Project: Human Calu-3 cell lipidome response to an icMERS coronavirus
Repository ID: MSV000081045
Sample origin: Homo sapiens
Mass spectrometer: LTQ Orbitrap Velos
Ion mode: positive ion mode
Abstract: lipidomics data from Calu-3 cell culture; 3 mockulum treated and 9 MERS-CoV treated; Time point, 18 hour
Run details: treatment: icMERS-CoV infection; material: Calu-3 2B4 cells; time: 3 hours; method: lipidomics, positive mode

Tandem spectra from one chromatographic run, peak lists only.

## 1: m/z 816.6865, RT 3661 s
# m/z,intensité
184.0116,100
185.0007,36
185.9962,22
631.6935,11
757.6392,10
773.6420,9
798.7560,29

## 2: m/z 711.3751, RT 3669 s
# m/z,intensité
319.3048,9
340.0542,12
565.6043,100
587.5905,43
590.6964,8
591.6246,35
612.6735,9
613.6116,15
693.6159,14
694.4338,16

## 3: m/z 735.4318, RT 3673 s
# m/z,intensité
184.0150,26
322.0383,28
361.4258,35
379.4172,100
593.6744,9
594.7600,15
611.5929,13
637.6615,10
717.8172,9
718.5082,25

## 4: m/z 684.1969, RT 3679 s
# m/z,intensité
149.0446,22
221.0840,44
225.0423,20
281.0505,19
341.0170,100
342.0175,17
355.0690,57
359.0275,47
400.9835,15
429.0876,34

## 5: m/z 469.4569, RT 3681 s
# m/z,intensité
397.4451,22
451.5251,100

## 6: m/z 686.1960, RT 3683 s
# m/z,intensité
149.0444,36
221.0836,60
341.0165,94
342.0173,53
343.0144,100
355.0685,56
357.0666,58
359.0271,38
361.0249,52
431.0851,47

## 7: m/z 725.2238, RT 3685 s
# m/z,intensité
361.1835,20
362.2954,21
364.2548,100
365.3139,56
600.6298,25
627.7045,32
666.5865,39
681.5090,35
682.6129,23
707.6558,43

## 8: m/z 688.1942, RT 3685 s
# m/z,intensité
149.0444,45
221.0837,42
223.0798,39
341.0164,32
342.0174,35
343.0143,100
344.0145,45
345.0123,37
357.0664,31
361.0251,50

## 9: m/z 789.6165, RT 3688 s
# m/z,intensité
184.0268,100
184.9899,15
604.6254,5
771.7892,4

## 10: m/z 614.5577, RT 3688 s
# m/z,intensité
264.2669,13
265.2723,3
355.2829,5
357.0653,4
358.0708,3
359.0655,3
387.3475,2
398.6967,2
596.5835,2
614.5616,100

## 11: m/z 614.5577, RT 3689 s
# m/z,intensité
264.3211,5
313.2986,28
314.2997,43
315.2878,27
339.3421,17
340.3325,36
341.3137,31
579.6234,100
596.4486,16
597.5808,100

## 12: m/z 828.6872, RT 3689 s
# m/z,intensité
95.0849,4
120.9656,27
124.9993,5
164.0077,19
176.9916,5
184.0726,100
335.3297,8
489.2356,7
687.5668,6

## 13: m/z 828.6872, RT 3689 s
# m/z,intensité
184.0033,8
442.3839,8
629.6805,5
666.7834,28
687.6843,16
705.7248,10
785.6653,100

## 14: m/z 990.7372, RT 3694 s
# m/z,intensité
648.7487,41
796.4976,22
810.9346,27
828.6102,11
850.6702,16
930.9081,28
932.5764,26
944.7868,14
972.9570,100
974.0746,11

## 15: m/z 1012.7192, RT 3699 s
# m/z,intensité
850.6714,14
851.6755,7
852.6804,1
1012.7234,100

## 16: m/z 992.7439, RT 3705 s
# m/z,intensité
635.6494,20
650.9464,19
668.8066,34
810.6801,44
932.6833,64
933.6555,38
934.6689,48
956.8471,20
974.7606,100
975.8087,87

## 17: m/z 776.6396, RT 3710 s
# m/z,intensité
184.0059,100
185.0119,22
185.9883,5
652.6928,29

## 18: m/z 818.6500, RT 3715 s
# m/z,intensité
184.0725,100
185.0761,25
186.0769,12

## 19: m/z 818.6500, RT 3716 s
# m/z,intensité
183.9539,100
184.9669,32
185.9768,18
434.3278,23
633.6154,42
759.6221,9
800.6783,10

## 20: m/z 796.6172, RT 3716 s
# m/z,intensité
146.9815,49
184.0728,74
250.2523,27
252.2679,20
264.2680,100
591.5696,38
613.5521,19
616.6010,16
737.5439,77
738.5460,26

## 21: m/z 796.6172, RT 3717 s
# m/z,intensité
616.7080,38
618.7298,4
634.7510,15
655.6810,6
736.9944,12
737.6429,100
753.6279,8

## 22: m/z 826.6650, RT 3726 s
# m/z,intensité
183.9544,41
627.5914,9
683.6836,5
684.9055,11
685.6650,100

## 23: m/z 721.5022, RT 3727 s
# m/z,intensité
184.0241,100
185.0509,11
579.6328,4
580.6530,39
597.7297,4
661.5803,6
702.9310,5
703.7368,12

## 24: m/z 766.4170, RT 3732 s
# m/z,intensité
120.9655,15
146.9813,18
164.0078,21
184.0726,100
294.3139,8
322.3453,6
323.3488,6
668.4721,10
707.4951,10
723.5266,16

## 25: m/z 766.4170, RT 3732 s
# m/z,intensité
183.9705,15
406.4269,4
428.3976,5
625.5912,24
641.7419,7
668.5757,23
707.5833,69
723.5865,100
748.6717,5
749.6187,5

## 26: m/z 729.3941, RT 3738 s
# m/z,intensité
339.3632,9
342.0596,19
344.1265,11
351.3163,11
390.3803,21
391.4433,13
393.4573,9
669.7375,16
711.0628,15
712.2249,100

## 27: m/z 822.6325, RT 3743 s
# m/z,intensité
183.9922,4
461.4121,5
642.6899,5
681.6732,9
763.6403,100
779.6265,10

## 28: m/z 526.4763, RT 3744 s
# m/z,intensité
97.1003,84
131.1056,53
133.0855,85
273.2966,57
277.9898,56
327.0966,49
337.2583,56
338.3770,100

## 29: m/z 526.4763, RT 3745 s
# m/z,intensité
130.0243,7
466.4569,5
508.4478,26
509.4909,100

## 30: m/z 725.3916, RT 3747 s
# m/z,intensité
333.3268,28
339.9847,22
351.3281,100
708.2072,46
